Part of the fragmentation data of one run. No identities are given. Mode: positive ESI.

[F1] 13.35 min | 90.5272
mz  Abundance %
78.9990  7
79.0188  25
82.9977  10
87.0054  71
88.0076  25
88.0241  100

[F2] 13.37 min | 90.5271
mz  Abundance %
74.9051  11
78.0015  8
79.0177  20
87.0044  84
88.0052  23
88.0236  100

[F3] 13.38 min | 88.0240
mz  Abundance %
87.0044  100
87.0216  13
88.0267  11

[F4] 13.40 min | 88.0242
mz  Abundance %
85.8621  20
86.0072  100
88.0244  27

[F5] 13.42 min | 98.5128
mz  Abundance %
77.9994  9
84.0000  5
86.0079  3
86.9820  3
87.0044  100
87.0520  2
90.9442  7
95.0127  8
95.9839  2
96.0096  97
97.0113  5

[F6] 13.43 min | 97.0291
mz  Abundance %
77.9999  20
85.0066  11
86.0042  12
87.0065  100
88.0059  14
93.9067  5
95.0130  27

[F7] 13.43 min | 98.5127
mz  Abundance %
77.0047  2
77.9990  2
86.0066  5
87.0049  85
88.0023  5
88.0225  2
90.0118  2
90.9490  10
95.0123  2
96.0099  100
97.0113  15

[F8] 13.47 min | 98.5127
mz  Abundance %
86.0095  5
87.0051  81
87.0623  3
88.0062  6
88.0221  2
90.1002  2
90.9464  8
95.0132  7
96.0098  100
97.0102  17

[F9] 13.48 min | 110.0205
mz  Abundance %
78.0005  4
86.0074  4
87.0047  100
95.0130  5
96.0097  74
97.0103  3
98.0152  13
99.0134  24
99.9492  4
105.0152  5
108.0177  3
110.0202  4

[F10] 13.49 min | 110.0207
mz  Abundance %
77.9997  4
86.0073  4
87.0049  100
88.0050  6
90.9480  4
95.0138  3
96.0099  79
97.0081  3
98.0147  19
99.0140  41
99.9490  4
105.0161  20
106.0151  4
108.0205  6
110.0207  5

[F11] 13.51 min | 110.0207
mz  Abundance %
77.9998  8
86.0065  6
87.0048  100
90.0101  3
90.9491  4
95.0118  6
96.0100  92
97.0102  5
97.0311  2
98.0143  26
99.0136  59
99.9477  5
105.0152  15
106.0160  5
107.0201  2
108.0196  7
110.0220  8

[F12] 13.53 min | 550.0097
mz  Abundance %
95.0121  3
113.9650  3
115.9612  12
117.9607  3
131.9764  4
133.9701  11
134.9749  3
151.9812  6
175.9903  4
184.9474  3
202.9624  2
229.9205  2
247.9344  4
519.9821  3
526.0024  3
526.4941  8
526.9939  100
527.4932  33
527.9801  5
528.2095  2
529.4856  3
536.9945  11
537.4931  4
537.9932  3
538.5013  14
539.0078  3
539.4943  3
545.9641  5

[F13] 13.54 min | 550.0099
mz  Abundance %
74.9332  5
95.0110  4
113.9636  6
115.9605  18
131.9755  5
133.9702  36
175.9886  5
227.9251  5
232.9224  5
248.9172  4
320.9277  4
321.9319  5
431.9510  5
453.9568  4
454.9398  5
470.9934  4
477.3498  4
517.7971  4
525.9982  7
526.9938  100
527.4424  4
527.4988  30
527.9970  14
528.9967  10
536.0090  4
536.9998  6
537.4980  6
538.4983  9

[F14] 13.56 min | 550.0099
mz  Abundance %
114.9648  3
115.9604  16
131.9761  4
133.9693  12
151.9819  6
184.9521  3
245.9476  2
247.9376  5
248.9124  2
339.9465  5
341.9336  2
488.7475  2
525.9982  9
526.4935  4
526.9321  3
526.9930  100
527.4930  21
527.5511  3
527.9919  14
528.4985  4
528.9907  5
530.4865  4
536.9986  9
537.9938  4
538.4115  2
538.5040  11
539.0063  5
540.4965  3

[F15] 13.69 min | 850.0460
mz  Abundance %
245.9392  11
299.9256  4
328.9718  3
371.1985  3
383.1658  3
401.2662  3
541.3301  3
549.7571  3
563.9708  5
603.7781  3
655.9556  5
663.1328  4
675.9726  6
676.0034  6
693.7078  3
695.9797  3
754.5911  3
765.9572  3
807.8704  3
807.9205  7
807.9991  100
809.0021  16
810.0045  4
833.6828  3
845.8177  4
846.2581  3
846.3799  5
850.0433  43

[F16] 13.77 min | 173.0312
mz  Abundance %
84.9535  9
87.0438  7
97.0680  8
99.0039  9
115.9373  5
122.0204  12
130.9567  5
131.9297  13
131.9782  8
132.0029  16
132.9790  8
148.9772  100
149.9240  5
149.9353  7
150.0139  70
150.9691  7
151.0228  12
152.1906  3
152.9728  7
154.9721  5
167.9553  15
168.0019  8
168.0225  6
168.9575  8

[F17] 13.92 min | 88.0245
mz  Abundance %
84.8782  100

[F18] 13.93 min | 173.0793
mz  Abundance %
90.9040  6
107.9519  7
122.0181  6
130.9631  23
131.9279  11
132.0045  38
132.9629  8
133.8988  8
143.9798  9
148.9778  52
149.9228  15
149.9410  23
150.0154  100
150.9724  18
151.9366  10
151.9819  8

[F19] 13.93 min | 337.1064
mz  Abundance %
78.0368  8
133.0863  7
133.9678  15
164.8622  13
172.9071  7
206.0018  10
213.8435  9
240.8981  16
263.2356  9
270.8553  6
275.8943  5
296.8537  8
298.8432  7
307.0930  7
310.9067  13
320.9856  7
332.2267  8
337.1058  100

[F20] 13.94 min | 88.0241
mz  Abundance %
86.0070  100
86.0580  84

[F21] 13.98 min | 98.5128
mz  Abundance %
77.9992  9
86.0012  6
87.0046  100
90.9467  10
95.0150  8
96.0116  63
96.9397  3
96.9777  5

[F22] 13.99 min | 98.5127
mz  Abundance %
78.0011  33
82.9987  7
87.0048  88
90.9475  8
95.0105  5
95.9833  5
96.0106  100
97.0086  5

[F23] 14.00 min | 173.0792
mz  Abundance %
84.9602  7
89.9425  9
90.8994  10
114.9457  8
122.0205  8
125.9870  7
130.9649  25
131.9271  37
132.0056  14
141.9643  15
148.9756  75
149.0050  6
149.9422  29
150.0132  100
150.1507  5
150.9748  8
150.9933  9
151.8719  4
152.1972  4
154.0239  10
156.1414  8
159.9687  12
167.9516  5
167.9696  14
173.0773  68

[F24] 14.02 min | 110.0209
mz  Abundance %
82.9979  3
86.0084  13
87.0047  92
88.0081  3
89.0035  3
90.9493  3
95.0136  5
95.8678  5
96.0106  100
96.0684  2
97.0285  4
98.0138  11
99.0141  30
99.9510  3
105.0157  23
108.0164  2
110.0242  7

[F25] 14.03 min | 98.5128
mz  Abundance %
86.0045  7
87.0057  100
88.0225  7
95.0974  5
96.0092  81

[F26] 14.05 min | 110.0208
mz  Abundance %
77.9993  11
85.9366  2
86.0104  3
87.0050  100
87.0960  2
88.0048  4
95.0153  2
95.0874  2
96.0099  87
98.0173  3
99.0124  36
99.9474  2
100.0111  4
105.0141  8
108.0203  2
110.0207  9

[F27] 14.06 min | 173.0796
mz  Abundance %
90.9060  10
106.9930  8
126.9683  8
130.9646  14
131.9157  8
132.0042  31
144.0010  13
148.9785  51
149.9420  22
149.9859  8
150.0154  100
151.9360  5
154.9441  12
155.9792  6
157.0668  10
160.9888  19
162.1124  8
164.0042  11
167.9469  5
168.0293  7
173.0778  91

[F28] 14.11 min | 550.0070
mz  Abundance %
115.9607  11
133.9712  20
184.9412  5
227.9229  4
250.9060  3
260.8990  4
278.9040  3
300.7021  5
325.7223  3
386.3697  4
415.2602  4
422.7177  3
441.8031  3
447.8162  3
449.8007  3
453.9533  3
458.9566  4
470.9933  4
472.2720  3
489.1144  3
518.5389  3
526.0858  3
526.5031  5
526.9186  8
526.9944  100
527.4952  26
537.0029  8
538.5070  9

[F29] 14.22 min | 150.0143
mz  Abundance %
89.0609  11
90.9097  11
121.0999  10
123.0200  8
132.9697  8
140.0249  9
145.0204  13
150.0166  100

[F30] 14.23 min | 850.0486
mz  Abundance %
83.0239  2
175.9898  2
234.9641  3
236.9599  3
248.9164  3
322.2090  2
339.9367  3
346.9858  2
451.9483  2
502.0178  2
519.4352  2
520.1288  2
523.9568  5
543.9722  5
563.9671  6
583.9810  2
631.3446  2
655.9777  3
675.9781  9
678.7722  2
693.9911  5
695.9793  4
774.1515  2
807.8904  4
808.0012  100
809.0064  18
810.0089  6
850.0496  42

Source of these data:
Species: Mus musculus
Acquired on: Bruker impact HD (Q-TOF)
Preparation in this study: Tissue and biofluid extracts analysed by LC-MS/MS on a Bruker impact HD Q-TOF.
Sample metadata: treatment: saline (vehicle control); material: colon; time: embryonic day 17.5
Data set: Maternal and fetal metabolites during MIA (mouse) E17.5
